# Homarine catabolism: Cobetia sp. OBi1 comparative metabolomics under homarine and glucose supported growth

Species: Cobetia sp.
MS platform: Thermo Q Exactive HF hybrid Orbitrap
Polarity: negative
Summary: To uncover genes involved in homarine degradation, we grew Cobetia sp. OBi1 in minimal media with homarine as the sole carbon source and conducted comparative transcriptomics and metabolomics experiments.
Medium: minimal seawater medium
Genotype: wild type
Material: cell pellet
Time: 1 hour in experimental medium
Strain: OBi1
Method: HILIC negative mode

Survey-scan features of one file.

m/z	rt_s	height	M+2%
390.171	773	5.4e4	-
152.985	774	1.2e5	-
212.016	774	6.4e4	-
256.991	774	6.4e4	-
308.099	774	5.1e4	-
112.003	774	3.4e4	-
81.045	775	1.8e5	-
240.547	775	1.3e5	-
69.008	775	5.6e4	-
526.066	775	3.5e4	-
122.035	776	2.1e5	-
66.008	776	1.6e5	-
483.105	776	1.6e5	-
96.008	776	1.4e5	-
147.067	776	1.3e5	-
90.970	776	1.0e5	-
134.071	776	8.5e4	-
76.987	776	7.1e4	-
338.544	776	6.0e4	-
140.046	776	6.0e4	-
108.056	776	5.0e4	-
135.030	776	4.8e4	-
160.062	776	4.0e4	-
135.067	776	3.8e4	-
188.057	776	3.8e4	-
174.066	776	3.6e4	-
94.003	776	3.6e4	-
139.974	776	3.5e4	-
174.078	776	3.2e4	-
212.018	778	6.5e4	-
212.134	778	6.1e4	-
325.184	778	3.3e4	-
246.110	780	1.2e5	-
678.095	780	9.0e4	-
481.070	780	3.7e4	-
76.990	780	3.2e4	-
100.984	781	2.9e5	-
289.104	782	2.5e5	-
184.062	782	5.1e4	-
98.035	782	3.3e4	-
178.903	783	4.9e4	-
311.086	783	3.4e4	-
94.992	785	6.4e4	-
566.051	786	1.1e5	-
165.040	786	3.1e4	-
244.166	788	4.0e4	-
140.993	788	3.6e4	-
94.996	788	2.9e4	-
214.080	789	2.4e5	-
282.020	789	1.3e5	-
215.009	789	9.6e4	-
587.029	789	6.6e4	-
95.007	789	5.9e4	-
228.089	789	3.1e4	-
319.043	789	2.9e4	-
139.050	790	4.5e4	-
252.924	790	3.4e4	-
142.050	790	3.4e4	-
425.081	791	1.7e5	-
227.057	791	4.6e4	-
289.115	791	4.3e4	-
93.019	791	4.2e4	-
99.925	791	3.1e4	-
89.013	792	4.6e4	-
68.024	792	3.7e4	-
119.024	793	5.4e4	-
147.048	793	4.4e4	-
201.078	793	4.3e4	-
151.050	793	3.2e4	-
90.922	794	3.0e4	-
123.901	795	3.0e5	-
470.563	795	6.0e4	-
197.017	795	4.8e4	-
156.995	795	3.9e4	-
80.916	797	1.9e5	-
208.934	797	1.5e5	-
78.918	797	1.4e5	-
215.032	797	8.2e4	-
210.931	797	6.8e4	-
157.061	797	6.5e4	-
132.867	797	6.2e4	-
168.027	797	6.0e4	-
346.872	797	3.6e4	-
174.946	798	1.1e5	-
311.169	798	3.0e4	-
99.019	799	1.7e5	-
61.004	799	5.4e4	-
115.014	799	5.1e4	-
84.989	799	3.4e4	-
189.957	799	3.2e4	-
214.081	800	2.1e5	-
211.062	800	2.9e4	-
97.040	801	1.6e5	-
158.943	801	4.6e4	-
78.958	802	2.3e5	-
105.935	802	1.5e5	-
98.035	802	3.5e4	-
118.950	803	5.2e4	-
362.051	803	3.8e4	-
160.961	803	3.4e4	-
241.057	803	3.2e4	-
200.986	804	9.8e4	-
260.026	804	9.4e4	-
212.015	804	6.0e4	-
150.030	804	3.3e4	-
136.948	804	3.2e4	-
139.974	804	2.8e4	-
122.035	805	1.7e5	-
133.013	805	1.0e5	-
76.987	805	9.2e4	-
149.046	805	8.1e4	-
84.019	805	6.3e4	-
94.003	805	4.6e4	-
164.046	805	4.5e4	-
104.024	805	4.1e4	-
149.054	805	2.9e4	-
153.980	806	5.5e4	-
200.093	806	4.2e4	-
367.036	806	4.0e4	-
164.082	806	3.6e4	-
135.030	806	3.6e4	-
173.986	807	1.0e5	-
79.956	807	2.9e4	-
170.987	808	6.6e4	-
120.993	808	4.7e4	-
161.082	808	4.5e4	-
225.089	808	3.8e4	-
173.995	808	3.4e4	-
201.078	808	3.2e4	-
93.018	808	3.1e4	-
191.019	808	3.0e4	-
373.066	809	7.2e4	-
137.541	809	5.9e4	-
173.083	809	5.8e4	-
120.019	809	3.9e4	-
183.067	809	3.8e4	-
210.078	809	3.7e4	-
174.078	809	3.6e4	-
112.003	809	3.6e4	-
551.184	809	3.6e4	-
149.008	810	1.8e5	-
117.928	810	7.1e4	-
187.062	810	5.7e4	-
115.045	810	5.5e4	-
535.118	810	5.2e4	-
171.138	810	4.4e4	-
227.045	810	4.2e4	-
257.078	810	4.0e4	-
198.954	810	3.8e4	-
216.089	810	3.6e4	-
313.044	810	3.4e4	-
557.099	810	3.4e4	-
319.052	811	7.9e4	-
395.047	811	4.7e4	-
573.166	811	4.6e4	-
263.475	811	3.2e4	-
164.034	811	2.9e4	-
317.099	812	6.8e4	-
133.040	812	4.7e4	-
527.957	812	2.9e4	-
194.905	813	2.8e5	-
212.134	813	4.2e4	-
61.004	813	3.8e4	-
402.995	814	9.6e4	-
77.968	814	3.0e4	-
107.024	815	1.3e5	-
108.038	815	4.0e4	-
100.984	816	2.7e5	-
261.073	816	7.3e4	-
272.883	816	6.6e4	-
258.921	816	3.6e4	-
160.948	816	3.1e4	-
115.039	817	9.1e4	-
195.905	817	5.5e4	-
211.070	818	1.3e5	-
172.007	820	3.1e4	-
94.003	820	3.0e4	-
325.184	820	3.0e4	-
251.062	820	2.9e4	-
122.035	822	1.8e5	-
201.078	822	3.0e4	-
156.056	822	3.0e4	-
267.072	823	1.6e5	-
141.066	823	1.5e5	-
134.894	823	7.0e4	-
309.038	823	3.4e4	-
140.993	823	3.2e4	-
190.073	824	5.6e4	-
276.988	824	4.8e4	-
110.024	824	4.1e4	-
191.093	824	3.4e4	-
158.934	825	8.8e4	-
216.918	825	5.2e4	-
125.023	826	8.3e4	-
336.859	826	6.9e4	-
238.891	826	4.6e4	-
138.970	827	1.2e5	-
112.984	827	1.1e5	-
120.030	827	4.0e4	-
282.953	828	1.5e5	-
409.001	828	1.2e5	-
114.935	831	2.7e5	-
186.078	831	1.9e5	-
238.944	832	2.1e5	-
61.017	833	3.0e5	-
178.912	833	2.1e5	-
63.999	833	1.8e5	-
407.889	834	3.0e5	-
189.077	834	2.6e5	-
105.935	834	2.5e5	-
435.920	834	1.9e5	-
124.954	834	1.8e5	-
218.905	835	2.2e5	-
339.904	835	2.0e5	-
61.027	835	1.8e5	-
61.036	835	1.6e5	-
81.952	836	2.1e5	-
121.043	836	1.7e5	-
91.021	837	2.8e5	-
61.009	838	2.0e5	-
412.845	840	2.1e5	-
96.909	840	1.9e5	-
194.977	840	1.7e5	-
150.066	842	2.7e5	-
93.008	842	2.6e5	-
162.066	842	2.6e5	-
111.055	842	2.4e5	-
186.078	842	2.3e5	-
67.029	842	1.8e5	-
114.935	843	2.2e5	-
96.983	843	1.5e5	-
337.906	844	2.5e5	-
214.081	845	2.2e5	-
254.991	845	1.4e5	-
232.883	845	1.0e5	-
61.017	846	2.1e5	-
136.939	846	1.9e5	-
145.013	846	6.4e4	-
157.011	848	1.0e5	-
148.112	848	1.0e5	-
249.977	849	1.5e5	-
123.901	850	2.4e5	-
259.840	850	2.1e5	-
249.970	850	5.5e4	-
189.088	851	9.5e4	-
134.915	851	9.1e4	-
179.882	851	6.0e4	-
138.984	852	1.1e5	-
506.968	852	6.1e4	-
61.005	852	5.6e4	-
76.003	853	1.4e5	-
76.987	853	1.3e5	-
143.107	854	9.8e4	-
122.526	854	9.2e4	-
156.996	854	4.9e4	-
611.145	854	3.4e4	-
409.001	855	1.7e5	-
288.987	855	1.2e5	-
141.066	855	9.2e4	-
528.950	855	7.2e4	-
171.019	855	5.1e4	-
112.003	855	4.0e4	-
264.942	856	2.2e5	-
184.985	856	1.6e5	-
252.914	856	1.1e5	-
336.859	856	1.0e5	-
205.035	856	6.5e4	-
61.009	856	3.7e4	-
270.925	857	2.0e5	-
166.974	857	1.3e5	-
228.051	857	1.2e5	-
293.997	857	8.6e4	-
371.975	857	3.7e4	-
87.008	858	2.0e5	-
372.971	858	1.1e5	-
212.989	858	7.5e4	-
202.073	858	6.6e4	-
230.999	858	5.2e4	-
348.903	858	5.0e4	-
161.082	858	4.1e4	-
492.880	858	4.0e4	-
200.094	858	4.0e4	-
95.005	858	3.0e4	-
126.988	858	3.0e4	-
78.958	859	1.8e5	-
238.891	859	6.8e4	-
190.073	859	6.6e4	-
147.029	859	5.6e4	-
247.065	859	4.3e4	-
260.874	859	3.8e4	-
228.089	859	3.7e4	-
358.841	859	3.6e4	-
133.013	860	5.5e4	-
135.030	860	3.6e4	-
143.915	863	5.0e4	-
193.073	863	3.5e4	-
178.061	863	3.2e4	-
114.935	864	2.2e5	-
158.934	864	1.0e5	-
216.918	865	5.9e4	-
78.972	865	3.0e4	-
61.002	866	1.5e5	-
93.019	866	4.7e4	-
149.008	866	4.7e4	-
275.018	866	4.5e4	-
155.035	866	3.3e4	-
74.993	867	1.4e5	-
126.991	867	1.0e5	-
136.891	869	2.9e5	-
267.072	869	2.8e5	-
80.916	869	1.9e5	-
78.918	869	1.6e5	-
196.923	869	1.6e5	-
352.958	869	6.9e4	-
156.056	869	3.1e4	-
95.983	869	2.9e4	-
122.035	870	2.1e5	-
99.925	870	1.2e5	-
132.029	870	7.3e4	-
188.057	870	4.2e4	-
227.047	870	3.8e4	-
151.050	870	3.3e4	-
123.030	870	3.2e4	-
205.073	870	2.9e4	-
117.928	871	2.6e5	-
290.968	871	6.8e4	-
68.024	871	5.2e4	-
225.089	871	3.8e4	-
221.154	871	3.1e4	-
96.019	871	2.9e4	-
276.973	872	6.1e4	-
224.906	872	3.6e4	-
176.932	872	3.5e4	-
290.894	872	3.0e4	-
157.011	873	6.7e4	-
179.057	873	3.9e4	-
165.040	873	3.3e4	-
173.008	874	1.7e5	-
300.980	874	2.9e4	-
61.001	875	2.0e5	-
129.018	875	7.4e4	-
189.040	875	6.5e4	-
272.883	877	2.6e5	-
273.883	877	5.8e4	-
123.008	877	3.9e4	-
99.044	877	3.4e4	-
108.019	878	1.2e5	-
192.911	878	6.3e4	-
156.056	878	4.7e4	-
114.933	879	1.2e5	-
133.059	879	6.0e4	-
203.093	879	3.5e4	-
77.968	879	3.4e4	-
61.005	880	4.1e4	-
442.017	881	3.6e4	-
174.946	882	7.5e4	-
61.027	882	4.8e4	-
350.860	882	4.8e4	-
185.083	882	4.3e4	-
149.054	882	3.4e4	-
175.024	883	1.1e5	-
100.003	883	7.6e4	-
318.848	883	4.5e4	-
139.974	883	3.1e4	-
143.070	883	2.9e4	-
166.054	884	1.6e5	-
238.870	884	1.5e5	-
239.871	884	7.9e4	-
298.914	884	3.5e4	-
240.871	885	1.7e5	-
162.893	885	1.3e5	-
227.049	885	3.9e4	-
315.848	885	3.1e4	-
237.871	887	1.3e5	-
234.872	887	1.1e5	-
236.870	887	8.0e4	-
155.946	887	3.7e4	-
61.998	888	9.3e4	-
160.892	888	8.1e4	-
164.895	889	5.4e4	-
156.894	890	8.3e4	-
242.873	890	8.0e4	-
159.893	890	7.5e4	-
304.061	890	7.2e4	-
209.009	890	6.8e4	-
96.976	891	2.9e5	-
235.953	893	7.6e4	-
151.062	893	3.2e4	-
237.124	895	6.9e4	-
404.131	895	5.9e4	-
158.892	895	5.7e4	-
728.228	895	3.4e4	-
96.976	897	2.8e5	-
161.893	898	5.2e4	-
196.928	898	3.6e4	-
122.035	900	1.9e5	-
174.078	900	4.4e4	-
193.072	900	3.4e4	-
251.469	900	3.2e4	-
147.030	901	3.9e4	-
